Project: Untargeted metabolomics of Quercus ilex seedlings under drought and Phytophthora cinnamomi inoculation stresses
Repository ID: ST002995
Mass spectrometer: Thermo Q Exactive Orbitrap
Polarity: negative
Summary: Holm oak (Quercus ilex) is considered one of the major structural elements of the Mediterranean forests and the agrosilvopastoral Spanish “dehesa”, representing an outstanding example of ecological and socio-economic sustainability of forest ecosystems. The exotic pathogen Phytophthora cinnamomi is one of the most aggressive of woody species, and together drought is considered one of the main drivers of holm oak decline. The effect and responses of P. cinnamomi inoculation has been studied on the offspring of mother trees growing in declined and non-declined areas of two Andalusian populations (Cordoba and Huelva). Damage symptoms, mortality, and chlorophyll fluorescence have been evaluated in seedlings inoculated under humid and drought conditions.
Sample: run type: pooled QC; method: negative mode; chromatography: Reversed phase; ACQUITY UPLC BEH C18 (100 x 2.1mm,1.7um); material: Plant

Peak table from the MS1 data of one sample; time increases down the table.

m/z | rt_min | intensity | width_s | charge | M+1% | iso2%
321.0631 | 0.53 | 5.0e6 | 5 | - | - | -
100.9335 | 0.53 | 4.1e6 | 12 | - | - | -
686.0646 | 0.53 | 3.1e6 | 3 | 2 | 85 | -
173.0452 | 0.53 | 3.0e6 | 2 | - | - | -
144.9234 | 0.53 | 1.8e6 | 3 | - | - | -
137.0243 | 0.53 | 1.5e6 | 61 | - | - | -
157.0140 | 0.53 | 8.5e5 | 5 | - | - | -
647.2038 | 0.54 | 3.4e6 | 3 | - | - | -
117.0192 | 0.54 | 2.8e6 | 5 | - | - | -
602.0618 | 0.54 | 2.0e6 | 4 | - | - | -
136.8915 | 0.54 | 1.9e6 | 2 | - | - | -
451.0743 | 0.54 | 1.8e6 | 4 | - | - | -
497.1300 | 0.54 | 1.5e6 | 3 | - | - | -
579.0290 | 0.54 | 1.4e6 | 8 | - | - | -
154.9986 | 0.54 | 1.4e6 | 4 | - | - | -
395.0857 | 0.54 | 8.8e5 | 4 | - | - | -
225.0660 | 0.54 | 8.5e5 | 3 | - | - | -
378.0719 | 0.54 | 7.7e5 | 2 | - | - | -
98.9558 | 0.54 | 6.9e6 | 3 | - | - | -
134.8945 | 0.54 | 5.4e6 | 2 | - | - | -
513.1453 | 0.54 | 4.1e6 | 3 | - | - | -
277.0325 | 0.54 | 3.9e6 | 4 | - | - | -
443.1402 | 0.54 | 2.4e6 | 3 | - | - | -
335.0681 | 0.54 | 2.4e6 | 3 | - | - | -
303.0025 | 0.54 | 2.3e6 | 3 | - | - | -
307.0480 | 0.54 | 2.1e6 | 3 | - | - | -
379.0684 | 0.54 | 1.9e6 | 3 | - | - | -
216.0510 | 0.54 | 1.8e6 | 3 | - | - | -
429.0331 | 0.54 | 1.5e6 | 3 | - | - | -
633.0730 | 0.54 | 1.4e6 | 3 | - | - | -
303.0119 | 0.54 | 1.2e6 | 4 | - | - | -
441.0337 | 0.54 | 1.2e6 | 3 | - | - | -
439.0876 | 0.54 | 9.1e5 | 4 | - | - | -
745.1737 | 0.54 | 8.0e5 | 2 | - | - | -
390.0728 | 0.55 | 6.4e6 | 3 | - | - | -
405.1010 | 0.55 | 3.8e6 | 2 | 1 | 26 | -
448.0313 | 0.55 | 3.3e6 | 3 | 1 | 34 | -
103.0036 | 0.55 | 2.9e6 | 5 | - | - | -
403.0333 | 0.55 | 2.2e6 | 3 | - | - | -
419.0485 | 0.55 | 2.1e6 | 4 | - | - | -
